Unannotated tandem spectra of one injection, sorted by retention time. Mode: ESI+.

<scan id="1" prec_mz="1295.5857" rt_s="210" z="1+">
<productMz>659.288</productMz>
<intensity>100</intensity>
</scan>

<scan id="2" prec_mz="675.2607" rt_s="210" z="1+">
<productMz>675.256 439.166 184.073 212.015</productMz>
<intensity>100 39 35 32</intensity>
</scan>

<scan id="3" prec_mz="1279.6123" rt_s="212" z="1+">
<productMz>661.325 643.314 299.062 239.094 660.325 355.070 1279.605 225.043 359.029 149.045 167.056 642.312 300.062</productMz>
<intensity>100 70 4 4 3 3 3 3 3 2 2 2 2</intensity>
</scan>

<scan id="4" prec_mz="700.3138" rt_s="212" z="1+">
<productMz>659.288</productMz>
<intensity>100</intensity>
</scan>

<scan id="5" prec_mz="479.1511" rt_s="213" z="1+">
<productMz>97.011 479.152</productMz>
<intensity>100 7</intensity>
</scan>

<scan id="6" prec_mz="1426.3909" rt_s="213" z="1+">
<productMz>299.062 239.095 359.029 225.043 355.071 167.056 149.045 285.009 221.085 300.063 360.029 240.096 356.071 415.036</productMz>
<intensity>100 87 66 61 54 52 30 28 27 26 20 19 18 14</intensity>
</scan>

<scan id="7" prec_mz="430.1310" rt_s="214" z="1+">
<productMz>97.011 430.131</productMz>
<intensity>100 6</intensity>
</scan>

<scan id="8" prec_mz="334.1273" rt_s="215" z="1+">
<productMz>294.115 314.121 334.128 274.109</productMz>
<intensity>100 74 35 4</intensity>
</scan>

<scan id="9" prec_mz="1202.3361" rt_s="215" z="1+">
<productMz>299.062 239.095 359.029 355.071 225.043 167.056 285.010 149.045 91.058 221.085 429.089 415.038 344.976 281.051</productMz>
<intensity>100 78 75 62 54 47 30 27 23 21 20 17 15 13</intensity>
</scan>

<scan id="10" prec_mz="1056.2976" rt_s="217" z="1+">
<productMz>299.062 239.095 355.070 73.047 359.029 225.043 167.056 149.045 300.063 285.009 356.070 91.058 221.085 301.060</productMz>
<intensity>100 76 76 74 56 51 48 39 37 35 34 34 30 26</intensity>
</scan>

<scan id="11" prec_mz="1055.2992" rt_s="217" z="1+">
<productMz>299.062 355.070 239.095 73.047 359.029 225.043 167.056 356.072 149.045 300.062 91.058 285.010 221.084 360.030</productMz>
<intensity>100 75 67 59 56 45 44 36 35 33 30 29 27 24</intensity>
</scan>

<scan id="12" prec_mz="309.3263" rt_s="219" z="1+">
<productMz>309.327 286.010 109.101</productMz>
<intensity>100 1 1</intensity>
</scan>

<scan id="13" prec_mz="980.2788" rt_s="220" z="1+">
<productMz>299.062 359.029 239.095 73.048 355.070 225.043 167.056 149.045 415.037 91.058 221.085 429.089 285.010 281.052</productMz>
<intensity>100 80 56 49 49 43 36 29 28 27 22 22 22 17</intensity>
</scan>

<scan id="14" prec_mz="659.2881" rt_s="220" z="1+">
<productMz>659.288 60.915 89.060 391.164 373.343 184.073 133.086 231.018 502.850 120.098 280.913 387.924</productMz>
<intensity>100 2 2 1 1 1 1 1 1 1 1 1</intensity>
</scan>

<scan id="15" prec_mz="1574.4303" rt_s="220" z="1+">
<productMz>239.095 299.062 225.043 359.028 355.071 167.056 221.085 149.045 285.010 300.062 240.096 360.029 356.072 415.038</productMz>
<intensity>100 91 68 65 59 53 30 30 27 21 20 19 18 15</intensity>
</scan>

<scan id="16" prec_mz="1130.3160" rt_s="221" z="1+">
<productMz>299.062 239.095 359.029 355.070 167.056 225.043 91.058 285.010 149.045 356.070 360.030 300.061 221.085 357.069</productMz>
<intensity>100 82 74 73 61 61 44 36 34 32 31 29 27 21</intensity>
</scan>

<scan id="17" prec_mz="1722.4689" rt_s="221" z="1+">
<productMz>239.095 299.062 225.043 359.029 167.056 355.070 285.010 149.045 221.084 300.064 240.096 360.029 356.070 344.978</productMz>
<intensity>100 94 70 61 52 49 30 30 24 19 17 16 16 14</intensity>
</scan>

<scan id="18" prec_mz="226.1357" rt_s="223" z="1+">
<productMz>226.136 208.124 216.899 151.088 184.089</productMz>
<intensity>100 1 1 1 1</intensity>
</scan>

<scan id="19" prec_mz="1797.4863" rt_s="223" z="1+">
<productMz>299.062 239.095 225.043 167.056 359.029 355.071 221.085 300.062 285.010 149.045 240.096 360.028 356.073 226.044</productMz>
<intensity>100 96 75 52 52 45 34 32 29 29 24 21 20 19</intensity>
</scan>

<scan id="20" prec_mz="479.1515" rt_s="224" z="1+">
<productMz>97.011 479.152 215.506</productMz>
<intensity>100 7 3</intensity>
</scan>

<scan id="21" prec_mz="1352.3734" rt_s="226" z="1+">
<productMz>299.062 239.095 225.043 359.029 355.070 167.056 149.045 221.085 285.010 300.063 356.072 360.029 240.096 361.026</productMz>
<intensity>100 93 65 65 59 54 33 29 29 28 22 20 18 17</intensity>
</scan>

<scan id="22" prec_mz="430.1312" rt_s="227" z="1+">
<productMz>97.011 430.132</productMz>
<intensity>100 7</intensity>
</scan>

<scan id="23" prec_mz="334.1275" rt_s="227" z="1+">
<productMz>294.115 314.121 334.128 274.109</productMz>
<intensity>100 76 38 4</intensity>
</scan>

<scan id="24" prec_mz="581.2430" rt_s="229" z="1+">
<productMz>525.181 581.243 337.024 393.086 469.118 57.071 147.117 83.050 239.047 413.055 295.109 227.046 91.055 141.070</productMz>
<intensity>100 88 72 44 33 22 17 14 14 6 4 3 3 2</intensity>
</scan>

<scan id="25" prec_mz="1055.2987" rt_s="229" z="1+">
<productMz>299.062 239.095 355.070 73.047 359.029 225.043 167.056 356.071 285.010 149.045 300.063 91.058 221.085 360.028</productMz>
<intensity>100 78 75 67 64 46 46 41 38 35 33 32 32 26</intensity>
</scan>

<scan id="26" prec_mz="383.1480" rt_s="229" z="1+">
<productMz>383.148 343.136 363.142 210.091 360.028 81.070</productMz>
<intensity>100 30 14 1 1 1</intensity>
</scan>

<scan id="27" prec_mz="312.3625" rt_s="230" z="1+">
<productMz>312.363 60.082</productMz>
<intensity>100 1</intensity>
</scan>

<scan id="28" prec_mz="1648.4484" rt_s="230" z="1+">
<productMz>239.095 299.062 225.043 359.029 167.056 355.070 221.085 149.045 285.009 300.063 240.096 360.031 356.069 281.052</productMz>
<intensity>100 96 73 67 57 56 32 30 27 21 18 16 16 16</intensity>
</scan>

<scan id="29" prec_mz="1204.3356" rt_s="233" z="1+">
<productMz>299.062 239.095 359.029 225.043 167.055 355.071 149.045 91.058 300.063 285.010 221.084 360.030 301.061 240.096</productMz>
<intensity>100 91 70 61 59 54 35 35 34 31 29 29 22 22</intensity>
</scan>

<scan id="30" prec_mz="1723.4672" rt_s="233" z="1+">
<productMz>299.062 239.095 225.043 359.029 167.056 355.070 300.062 149.045 285.009 221.085 360.029 356.071 240.096 301.061</productMz>
<intensity>100 93 73 64 53 46 33 32 30 28 25 21 20 18</intensity>
</scan>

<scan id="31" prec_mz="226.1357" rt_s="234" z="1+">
<productMz>226.136 208.125 217.949 151.088 184.089</productMz>
<intensity>100 1 1 1 1</intensity>
</scan>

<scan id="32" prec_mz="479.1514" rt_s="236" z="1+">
<productMz>97.011 479.152 215.493</productMz>
<intensity>100 8 4</intensity>
</scan>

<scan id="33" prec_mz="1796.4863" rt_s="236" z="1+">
<productMz>239.095 299.062 225.043 359.029 167.056 355.071 149.045 285.010 221.085 356.070 240.096 300.062 360.030 281.053</productMz>
<intensity>100 99 80 53 49 48 30 30 28 16 16 16 15 14</intensity>
</scan>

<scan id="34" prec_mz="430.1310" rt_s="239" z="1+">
<productMz>97.011 430.131</productMz>
<intensity>100 6</intensity>
</scan>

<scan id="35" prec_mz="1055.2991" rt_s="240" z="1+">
<productMz>299.062 239.095 355.070 73.047 359.028 167.056 225.043 356.071 149.045 300.063 221.085 285.011 91.058 360.029</productMz>
<intensity>100 74 73 61 58 49 46 43 38 36 31 30 29 26</intensity>
</scan>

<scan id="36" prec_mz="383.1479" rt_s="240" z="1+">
<productMz>383.148 343.136 363.142 216.950 210.090 360.030 81.070 323.128</productMz>
<intensity>100 28 15 2 1 1 1 1</intensity>
</scan>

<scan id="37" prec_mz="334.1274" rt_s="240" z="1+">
<productMz>294.115 314.121 334.127 274.109 216.947</productMz>
<intensity>100 70 33 4 3</intensity>
</scan>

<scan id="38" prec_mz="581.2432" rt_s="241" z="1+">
<productMz>525.181 581.243 337.024 393.087 469.118 57.071 147.117 83.050 239.047 217.246 413.056 295.108 227.047 141.070</productMz>
<intensity>100 94 75 48 36 22 17 15 14 6 5 3 3 3</intensity>
</scan>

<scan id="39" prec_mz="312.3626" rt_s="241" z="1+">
<productMz>312.363 60.082</productMz>
<intensity>100 1</intensity>
</scan>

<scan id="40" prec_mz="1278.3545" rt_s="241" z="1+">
<productMz>299.062 239.095 355.071 167.056 359.029 225.043 285.009 221.084 300.063 149.045 356.070 360.029 240.096 91.058</productMz>
<intensity>100 89 65 63 62 56 30 28 27 26 24 22 21 20</intensity>
</scan>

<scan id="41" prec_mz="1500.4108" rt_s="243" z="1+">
<productMz>299.062 239.095 225.043 359.029 355.070 167.056 285.009 300.063 221.085 149.045 360.029 240.096 356.071 344.977</productMz>
<intensity>100 90 67 66 54 54 32 29 29 28 20 19 19 15</intensity>
</scan>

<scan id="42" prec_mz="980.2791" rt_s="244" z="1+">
<productMz>299.062 359.029 239.095 355.070 167.056 225.043 73.048 91.058 285.010 149.045 415.037 429.090 221.085 344.977</productMz>
<intensity>100 73 60 47 45 42 38 31 24 23 18 18 17 12</intensity>
</scan>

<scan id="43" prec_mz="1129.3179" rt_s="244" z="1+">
<productMz>299.062 239.095 359.029 355.071 225.043 167.056 285.011 356.071 149.045 91.058 300.063 221.085 360.029 429.090</productMz>
<intensity>100 87 81 75 62 55 40 39 36 36 35 33 30 21</intensity>
</scan>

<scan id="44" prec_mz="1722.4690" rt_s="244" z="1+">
<productMz>239.095 299.062 225.043 359.029 355.070 167.056 149.045 221.085 285.010 300.062 360.029 240.095 344.976 356.070</productMz>
<intensity>100 92 72 55 50 46 31 28 24 23 18 15 14 14</intensity>
</scan>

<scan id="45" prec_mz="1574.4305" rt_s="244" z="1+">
<productMz>299.062 239.095 225.043 359.029 167.056 355.070 149.045 285.010 221.085 300.063 360.029 356.071 240.096 344.976</productMz>
<intensity>100 98 70 62 54 54 39 34 32 23 20 19 18 15</intensity>
</scan>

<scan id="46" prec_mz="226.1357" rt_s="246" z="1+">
<productMz>226.136 208.124 151.088 184.089</productMz>
<intensity>100 1 1 1</intensity>
</scan>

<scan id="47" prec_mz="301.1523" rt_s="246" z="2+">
<productMz>301.152 85.077 84.081 277.155 70.066 281.146 261.140 190.086 97.011 241.134 62.061 56.050 218.079 229.102</productMz>
<intensity>100 35 28 27 19 16 10 10 9 7 7 6 6 6</intensity>
</scan>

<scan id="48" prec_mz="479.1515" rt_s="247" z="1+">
<productMz>97.011 479.152 215.503</productMz>
<intensity>100 7 2</intensity>
</scan>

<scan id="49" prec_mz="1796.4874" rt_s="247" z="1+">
<productMz>299.062 239.095 225.043 359.029 167.056 355.070 221.084 285.010 149.045 300.063 240.096 360.031 415.037 356.072</productMz>
<intensity>100 96 72 54 48 44 29 29 26 22 14 14 13 12</intensity>
</scan>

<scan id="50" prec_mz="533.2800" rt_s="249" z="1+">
<productMz>533.280 217.747 123.042 109.102 217.772</productMz>
<intensity>100 1 1 1 1</intensity>
</scan>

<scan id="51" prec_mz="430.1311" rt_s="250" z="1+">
<productMz>97.011 430.132 215.053</productMz>
<intensity>100 5 3</intensity>
</scan>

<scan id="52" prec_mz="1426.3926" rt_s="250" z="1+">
<productMz>299.062 239.095 225.043 359.029 167.056 355.070 285.010 149.045 221.085 300.062 360.029 356.070 240.095 301.059</productMz>
<intensity>100 87 61 54 54 50 31 31 30 25 21 18 17 16</intensity>
</scan>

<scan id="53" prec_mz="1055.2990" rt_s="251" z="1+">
<productMz>299.062 355.070 239.095 73.047 359.029 225.043 167.056 300.062 149.045 356.071 91.058 285.009 360.029 221.085</productMz>
<intensity>100 74 72 63 54 51 42 38 34 33 32 31 26 24</intensity>
</scan>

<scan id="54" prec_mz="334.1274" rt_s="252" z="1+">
<productMz>294.115 314.121 334.128 274.109</productMz>
<intensity>100 73 35 4</intensity>
</scan>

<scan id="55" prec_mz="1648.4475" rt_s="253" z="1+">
<productMz>239.095 299.062 225.043 359.029 167.056 355.070 216.017 149.045 285.009 221.084 300.062 360.031 240.096 344.978</productMz>
<intensity>100 97 76 61 54 54 35 34 30 28 23 22 19 17</intensity>
</scan>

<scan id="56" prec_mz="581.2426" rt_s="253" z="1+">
<productMz>525.181 581.243 337.024 393.087 469.118 57.071 147.117 83.050 239.047 215.197 413.055 295.110 141.070 227.047</productMz>
<intensity>100 84 76 49 37 25 18 15 14 12 6 4 3 3</intensity>
</scan>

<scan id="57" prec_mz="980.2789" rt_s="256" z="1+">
<productMz>299.062 359.029 239.095 167.056 355.070 225.043 73.047 91.058 149.045 285.010 415.037 221.085 429.090 281.051</productMz>
<intensity>100 75 51 44 43 37 36 34 25 22 18 17 14 13</intensity>
</scan>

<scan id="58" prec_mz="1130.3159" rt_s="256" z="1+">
<productMz>299.062 239.095 359.029 355.070 225.043 167.056 285.010 91.058 149.045 221.085 360.030 356.071 300.062 361.027</productMz>
<intensity>100 88 75 71 54 51 36 36 35 33 31 31 24 23</intensity>
</scan>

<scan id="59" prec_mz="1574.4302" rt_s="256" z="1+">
<productMz>239.095 299.062 359.028 225.043 355.069 167.056 285.010 221.085 149.045 300.062 360.029 356.070 240.097 344.977</productMz>
<intensity>100 100 69 68 58 57 34 32 30 29 20 18 18 15</intensity>
</scan>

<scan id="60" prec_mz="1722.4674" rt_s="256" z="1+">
<productMz>239.095 299.062 225.043 359.029 355.071 167.056 285.010 221.085 149.045 300.063 360.028 240.096 356.070 429.091</productMz>
<intensity>100 94 70 58 55 51 34 31 30 27 19 17 15 14</intensity>
</scan>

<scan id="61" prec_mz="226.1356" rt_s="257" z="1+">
<productMz>226.136 208.125 151.088 184.088</productMz>
<intensity>100 1 1 1</intensity>
</scan>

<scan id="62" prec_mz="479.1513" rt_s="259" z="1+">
<productMz>97.011 479.153</productMz>
<intensity>100 7</intensity>
</scan>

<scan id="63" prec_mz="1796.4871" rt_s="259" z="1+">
<productMz>239.095 299.062 225.043 359.029 355.070 167.056 285.010 149.045 221.084 300.062 216.701 240.096 429.089 360.028</productMz>
<intensity>100 96 79 55 49 46 31 29 27 25 22 18 16 16</intensity>
</scan>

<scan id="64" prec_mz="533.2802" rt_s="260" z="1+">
<productMz>533.281 433.156</productMz>
<intensity>100 1</intensity>
</scan>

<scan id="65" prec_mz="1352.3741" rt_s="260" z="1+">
<productMz>299.062 239.095 225.043 359.029 355.071 167.056 285.010 221.085 149.045 300.062 356.071 240.096 360.029 361.026</productMz>
<intensity>100 95 70 69 64 61 31 30 28 27 25 24 23 18</intensity>
</scan>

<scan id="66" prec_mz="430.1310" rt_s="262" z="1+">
<productMz>97.011 430.131 311.295 85.029</productMz>
<intensity>100 6 4 2</intensity>
</scan>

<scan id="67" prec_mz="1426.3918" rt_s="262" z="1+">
<productMz>299.062 239.095 225.043 359.029 167.056 355.070 285.009 221.085 149.045 300.062 360.030 216.874 240.096 356.073</productMz>
<intensity>100 100 69 63 60 54 32 30 29 27 22 21 20 16</intensity>
</scan>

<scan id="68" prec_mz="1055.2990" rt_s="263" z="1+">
<productMz>299.062 355.070 239.095 73.047 359.029 225.043 167.056 149.045 356.071 285.010 300.063 91.058 221.085 360.028</productMz>
<intensity>100 78 73 72 56 50 44 41 38 34 34 34 28 27</intensity>
</scan>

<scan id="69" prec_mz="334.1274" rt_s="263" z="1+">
<productMz>294.115 314.121 334.128 274.109</productMz>
<intensity>100 76 37 3</intensity>
</scan>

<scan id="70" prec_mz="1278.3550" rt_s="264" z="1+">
<productMz>299.062 239.095 359.029 167.056 355.070 225.043 221.085 149.045 285.010 300.062 356.071 240.096 360.030 91.058</productMz>
<intensity>100 87 65 59 59 58 30 30 29 27 23 19 19 16</intensity>
</scan>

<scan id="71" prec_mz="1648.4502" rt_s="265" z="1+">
<productMz>299.062 239.095 225.043 359.029 167.056 355.070 221.085 285.009 149.045 300.063 360.030 240.096 344.976 356.071</productMz>
<intensity>100 98 76 62 49 49 33 31 30 22 18 17 15 15</intensity>
</scan>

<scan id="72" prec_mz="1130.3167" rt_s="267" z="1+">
<productMz>299.062 239.095 359.029 355.070 225.043 167.056 91.058 285.010 300.063 356.071 149.045 360.029 221.085 357.068</productMz>
<intensity>100 92 80 70 56 56 41 35 33 32 32 31 31 30</intensity>
</scan>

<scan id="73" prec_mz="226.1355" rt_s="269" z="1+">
<productMz>226.136 208.124 151.089 184.088</productMz>
<intensity>100 1 1 1</intensity>
</scan>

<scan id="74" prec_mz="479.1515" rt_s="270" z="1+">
<productMz>97.011 479.152</productMz>
<intensity>100 7</intensity>
</scan>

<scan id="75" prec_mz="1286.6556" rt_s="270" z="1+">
<productMz>184.074 104.107 524.372 506.361 341.304 125.000 258.110</productMz>
<intensity>100 69 65 14 3 3 2</intensity>
</scan>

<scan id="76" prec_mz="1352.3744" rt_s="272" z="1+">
<productMz>299.062 239.095 359.029 225.043 355.070 167.056 285.010 149.045 300.062 360.028 356.071 221.085 240.097 429.088</productMz>
<intensity>100 98 71 69 64 64 35 27 26 23 22 21 21 17</intensity>
</scan>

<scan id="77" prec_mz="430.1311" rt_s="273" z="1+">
<productMz>97.011 430.132 311.295</productMz>
<intensity>100 6 4</intensity>
</scan>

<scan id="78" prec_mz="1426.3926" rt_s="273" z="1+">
<productMz>299.062 239.095 225.043 359.029 167.056 355.070 149.045 285.009 221.085 300.063 360.030 240.096 356.070 429.089</productMz>
<intensity>100 94 67 63 60 57 34 32 31 31 25 21 18 17</intensity>
</scan>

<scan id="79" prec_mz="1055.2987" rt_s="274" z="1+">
<productMz>299.062 355.070 239.095 359.029 73.048 225.043 167.056 300.062 356.071 91.058 285.011 149.045 221.084 360.029</productMz>
<intensity>100 81 76 64 57 50 50 40 39 38 37 33 31 27</intensity>
</scan>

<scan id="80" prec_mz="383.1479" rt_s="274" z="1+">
<productMz>383.148 343.136 363.142 216.952 210.091 360.030 81.070</productMz>
<intensity>100 30 15 2 1 1 1</intensity>
</scan>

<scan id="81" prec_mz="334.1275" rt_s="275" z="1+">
<productMz>294.115 314.121 334.128 274.109</productMz>
<intensity>100 74 36 4</intensity>
</scan>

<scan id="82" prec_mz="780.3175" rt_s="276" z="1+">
<productMz>295.133 135.081 255.102 251.144 509.196 549.229 585.224 211.112 719.300 625.259 763.289 461.250 465.208 505.238</productMz>
<intensity>100 100 97 70 33 29 15 15 11 10 9 5 5 5</intensity>
</scan>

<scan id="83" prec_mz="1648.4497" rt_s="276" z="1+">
<productMz>239.096 299.062 225.043 359.029 167.056 355.071 285.010 149.045 221.085 360.028 300.061 356.071 240.096 344.977</productMz>
<intensity>100 99 80 61 50 50 34 33 30 23 22 16 15 14</intensity>
</scan>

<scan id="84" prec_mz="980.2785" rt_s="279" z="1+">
<productMz>299.062 359.029 239.095 355.070 167.056 73.047 225.043 91.058 285.010 149.045 429.089 415.036 221.085 344.977</productMz>
<intensity>100 74 58 47 45 41 40 30 25 23 21 20 19 18</intensity>
</scan>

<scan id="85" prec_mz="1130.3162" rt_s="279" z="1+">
<productMz>299.062 239.095 359.029 355.070 225.043 167.056 221.084 91.058 285.010 360.030 149.045 356.071 300.062 361.027</productMz>
<intensity>100 93 84 78 64 59 38 37 37 36 35 34 33 27</intensity>
</scan>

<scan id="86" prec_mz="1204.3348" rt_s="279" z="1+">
<productMz>299.062 239.095 359.029 167.056 225.043 355.070 149.045 300.062 221.084 91.058 285.010 356.070 360.029 301.060</productMz>
<intensity>100 82 69 56 56 53 31 30 30 29 28 25 24 20</intensity>
</scan>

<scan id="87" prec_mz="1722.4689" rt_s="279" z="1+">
<productMz>299.062 239.095 225.043 359.029 167.056 355.070 149.045 285.010 221.085 300.063 360.029 240.096 356.073 415.034</productMz>
<intensity>100 98 72 56 53 51 31 29 27 18 18 17 14 13</intensity>
</scan>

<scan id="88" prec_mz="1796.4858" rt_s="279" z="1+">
<productMz>239.095 299.062 225.043 359.029 167.056 355.070 221.084 285.009 149.045 300.063 240.095 360.030 356.071 344.977</productMz>
<intensity>100 98 79 55 51 49 28 28 27 21 20 18 15 13</intensity>
</scan>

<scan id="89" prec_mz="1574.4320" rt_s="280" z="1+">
<productMz>299.062 239.095 225.043 359.029 167.056 355.070 285.010 221.085 149.045 300.064 360.028 240.095 356.069 226.044</productMz>
<intensity>100 90 65 59 54 52 35 33 27 24 20 20 17 14</intensity>
</scan>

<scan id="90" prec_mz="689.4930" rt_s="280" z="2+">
<productMz>133.086 177.112 221.139 117.091 102.068 218.855 131.070 124.081 155.099 218.829 199.126 97.102 175.097 313.308</productMz>
<intensity>100 48 13 12 11 9 8 8 8 7 7 6 5 5</intensity>
</scan>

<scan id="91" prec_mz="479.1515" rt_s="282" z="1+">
<productMz>97.011 479.152</productMz>
<intensity>100 7</intensity>
</scan>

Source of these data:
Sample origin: Danio rerio
Mass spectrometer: Thermo Q Exactive HF-X Orbitrap
Study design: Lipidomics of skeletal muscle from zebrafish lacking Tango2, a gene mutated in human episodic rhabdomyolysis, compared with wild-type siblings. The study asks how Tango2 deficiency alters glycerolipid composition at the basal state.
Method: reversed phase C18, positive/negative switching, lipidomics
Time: 4 weeks
Genotype: tango2 mutant
Material: muscle
Run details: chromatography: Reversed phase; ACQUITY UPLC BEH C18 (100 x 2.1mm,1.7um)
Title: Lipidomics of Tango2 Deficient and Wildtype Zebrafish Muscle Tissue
